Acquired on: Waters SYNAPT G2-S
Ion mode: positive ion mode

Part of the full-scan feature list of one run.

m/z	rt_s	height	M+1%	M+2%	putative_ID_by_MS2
136.0618	669	1.2e5	-	-
405.1465	669	3.6e4	-	-
128.9534	674	3.1e5	-	-
164.9299	674	1.9e5	-	-
104.9923	674	1.2e5	-	-
186.9118	674	9.6e4	-	-
186.9951	674	7.8e4	-	-
316.9200	674	6.0e4	-	-
292.9589	674	5.7e4	-	-
268.9977	674	4.5e4	-	-
260.1712	674	2.5e4	12	-
562.9279	674	2.1e4	-	-
726.9320	674	1.7e4	-	-
398.9219	674	1.7e4	-	-
668.8924	674	1.6e4	-	-
480.9244	674	1.5e4	-	-
414.9515	674	1.4e4	-	-
374.9611	674	1.4e4	-	-
250.9487	674	1.4e4	-	-
750.8939	674	1.3e4	-	-
198.9741	678	2.0e5	-	-
369.0058	678	2.0e5	-	-
633.0051	678	9.5e4	-	-
426.9896	678	4.8e4	-	-
353.0920	678	1.3e4	-	-
274.9095	683	4.0e4	-	-
234.9172	683	3.5e4	-	-
340.8810	683	3.3e4	-	-
379.0828	683	3.0e4	-	-
446.8447	683	2.5e4	-	-
380.8733	683	2.3e4	-	-
356.9122	683	1.9e4	-	-
552.8076	683	1.9e4	-	-
422.8837	683	1.6e4	-	-
615.1734	683	1.5e4	-	-
462.8752	683	1.4e4	-	-
438.9142	683	1.4e4	-	-
486.8364	683	1.3e4	-	-
658.7724	683	1.2e4	-	-
528.8470	683	1.2e4	-	-
274.9896	687	8.7e4	-	-
256.9792	687	8.0e4	-	-
142.9480	687	5.2e4	-	-
493.1615	687	2.8e4	-	-
206.9402	687	1.9e4	-	-
124.9375	687	1.6e4	-	-
268.9143	687	1.5e4	-	-
401.2125	690	2.0e4	-	-
368.0212	690	2.0e4	-	-
550.1241	690	1.2e4	-	-
234.9974	695	6.7e4	-	-
191.0765	695	2.5e4	-	-
120.9660	695	1.3e4	-	-
380.0940	699	2.4e5	11	-
244.0786	699	6.7e4	-	-
484.2742	699	2.3e4	-	-
246.1556	699	1.7e4	-	-
428.0347	704	3.8e5	11	-
450.0167	704	1.8e5	-	-
136.0617	704	7.5e4	-	-
324.0443	704	1.7e4	-	-
314.9629	704	1.2e4	-	-
364.1204	708	1.1e6	11	-	C12H23NNaO10+
130.0862	708	2.6e4	-	-
594.2962	708	1.9e4	-	-
164.9299	708	1.4e4	-	-
324.1282	713	5.0e5	-	-	C12H22NO9+
342.1386	713	3.6e5	11	-	C12H24NO10+
306.1177	713	3.4e5	-	-
288.1071	713	1.8e5	-	-
283.0184	713	1.4e5	-	-
162.0760	713	1.1e5	-	-
144.0655	713	6.3e4	-	-
180.0865	713	6.3e4	-	-
346.0401	713	6.2e4	-	-
222.0969	713	4.6e4	-	-
204.0863	713	3.9e4	-	-
228.0865	713	3.6e4	-	-
156.0654	713	3.3e4	-	-
112.0505	713	3.0e4	-	-
184.0732	713	2.9e4	-	-
668.1567	713	2.4e4	-	-
304.9999	713	2.3e4	-	-
126.0549	713	2.2e4	-	-
145.0497	713	1.3e4	-	-
186.0757	713	1.3e4	-	-
426.9893	713	1.2e4	-	-
265.0080	716	4.8e4	-	-
349.0693	716	4.2e4	-	-
130.0499	716	3.7e4	-	-
457.1666	716	3.3e4	-	-
568.1870	716	2.6e4	23	-
702.1244	716	1.8e4	-	-
710.3526	716	1.3e4	-	-
273.1075	716	1.2e4	-	-
425.2377	720	1.7e4	23	-
258.1095	720	1.2e4	-	-
422.2228	725	7.9e4	18	-
406.1437	725	5.0e4	-	-
277.1021	725	2.1e4	-	-
450.0168	729	2.7e4	-	-
130.0862	729	2.2e4	-	-
428.0352	734	3.2e5	11	-
508.0008	734	1.7e5	-	-
304.1609	734	1.3e5	-	-
812.4018	734	2.7e4	8	-
664.7826	734	2.5e4	78	-
410.0247	734	1.4e4	-	-
283.0184	738	9.6e4	-	-
633.2317	738	9.5e4	25	-
615.2212	738	2.4e4	-	-
427.0935	743	5.3e4	-	-
272.1709	743	1.4e4	-	-
348.0694	746	4.1e4	-	-
848.3982	746	2.4e4	29	-
789.3859	746	1.9e4	-	-
422.2227	746	1.7e4	-	-
280.0951	746	1.6e4	-	-
613.1575	750	7.9e6	35	18
484.1148	750	2.0e6	17	-
355.0734	750	8.7e5	11	-
775.2092	750	6.0e5	30	-
635.1385	750	3.2e5	22	-
538.1250	750	3.0e5	20	-	C18H28N5O10S2+
595.1463	750	2.7e5	-	-
651.1124	750	2.1e5	22	17
409.0834	750	2.0e5	-	-
130.0499	750	2.0e5	-	-
231.0432	750	1.7e5	-	-
307.0823	750	1.6e5	-	-
308.0887	750	9.1e4	-	-
757.1981	750	8.8e4	-	-
275.5665	750	5.1e4	-	-
550.1250	750	5.0e4	24	-
257.0764	750	4.2e4	-	-
243.0432	750	3.7e4	-	-
235.0201	750	3.3e4	-	-
177.0327	750	3.2e4	-	-
421.0830	750	2.8e4	-	-
179.0483	750	2.6e4	-	-
346.0874	750	2.1e4	-	-
527.1559	755	1.7e6	18	4
543.1301	755	1.1e6	17	9
486.1796	755	5.0e4	18	-
504.1900	755	3.9e4	-	-
526.1714	755	3.0e4	-	-
325.1124	755	2.3e4	-	-
542.1457	755	2.2e4	-	-
145.0496	755	1.7e4	-	-
180.0875	755	1.3e4	-	-
246.0967	759	1.2e4	-	-
508.0003	764	2.4e4	10	-
848.3104	768	1.4e4	-	-
329.1916	773	2.0e4	-	-
431.2344	773	1.6e4	-	-
184.0732	780	2.4e6	-	-	C5H15NO4P+
104.1070	780	1.2e5	-	-
250.0928	785	3.0e4	-	-	C10H12N5O3+
399.1424	785	1.5e4	-	-
295.1489	789	2.1e4	15	-
277.1389	789	1.2e4	-	-
542.1453	798	7.5e4	-	-
526.1716	798	3.5e4	-	-
504.1896	798	2.9e4	-	-
746.2068	819	1.7e4	-	-
666.2410	827	1.1e5	-	-
704.1969	827	8.5e4	-	-
239.1132	827	1.4e4	-	-
847.4530	827	1.3e4	-	-
807.1454	827	1.3e4	-	-
298.1862	827	1.3e4	-	-
705.1812	832	7.5e5	23	11
689.2072	832	5.1e5	23	6
839.4521	832	7.5e4	11	-
839.5536	832	6.2e4	7	-
839.4003	832	6.1e4	8	16
799.5254	832	6.1e4	-	-
839.3527	832	5.9e4	-	-
799.4783	832	5.9e4	-	-
839.5041	832	5.8e4	-	-
799.6213	832	5.4e4	-	-
799.4301	832	5.2e4	-	-
799.3836	832	5.1e4	-	-
799.5748	832	5.1e4	24	-
763.1839	832	5.0e4	-	-
763.1367	832	4.6e4	13	-
839.2976	832	4.4e4	-	-
763.2300	832	4.3e4	-	-
763.2743	832	4.0e4	-	-
763.3669	832	3.6e4	13	-
763.3181	832	3.6e4	-	-
799.7151	832	3.3e4	-	-
799.3342	832	3.2e4	153	-
730.0888	832	2.9e4	-	-
839.2018	832	2.7e4	-	-
785.7918	832	1.8e4	-	-
832.3973	832	1.2e4	65	-
808.7963	840	2.8e4	-	-
808.8466	840	2.6e4	-	-
808.7427	840	2.5e4	-	-
808.6931	840	2.3e4	-	-
808.9466	840	1.8e4	-	-
808.6435	840	1.4e4	-	-
808.9949	840	1.3e4	-	-
809.0430	840	1.3e4	58	-
704.1968	866	4.6e4	-	-
666.2411	866	2.4e4	-	-
688.2230	866	2.0e4	-	-
613.1560	878	1.3e4	26	-
828.2927	887	1.6e4	87	-
746.3803	892	3.1e4	-	-
814.1430	892	3.0e4	-	-
814.0524	892	2.9e4	-	-
746.4648	892	2.8e4	-	-
814.2352	892	2.5e4	-	-
813.9613	892	2.1e4	-	-
814.4113	892	1.9e4	-	-
309.1646	892	1.8e4	-	-
746.2132	892	1.7e4	110	-
689.0440	892	1.4e4	-	-
813.8690	892	1.4e4	-	-
828.9659	892	1.4e4	-	-
688.9658	892	1.4e4	-	-
759.8027	892	1.2e4	-	-
689.1208	892	1.2e4	-	-
828.8757	892	1.2e4	-	-
746.7173	892	1.2e4	-	-
746.2977	896	2.7e4	-	-
814.3249	896	2.2e4	-	-
814.4178	896	1.4e4	-	-
605.3069	904	2.9e4	66	-
266.1593	908	1.3e4	-	-
551.2990	913	2.5e4	-	-
203.1501	917	1.2e5	9	4
832.2376	922	7.1e4	81	68
239.1136	922	1.3e4	-	-
246.1811	934	2.7e5	11	1
281.0504	954	2.1e4	25	15
843.6794	954	1.7e4	50	-
817.6631	954	1.5e4	47	23
341.0169	954	1.4e4	31	20
355.0690	958	2.7e4	36	21
831.6793	958	1.5e4	47	23
845.6944	963	1.8e4	47	19
758.2184	1032	6.1e4	-	-
684.1998	1032	5.2e4	65	50
759.2190	1049	4.6e4	-	-
760.2172	1049	3.6e4	45	-
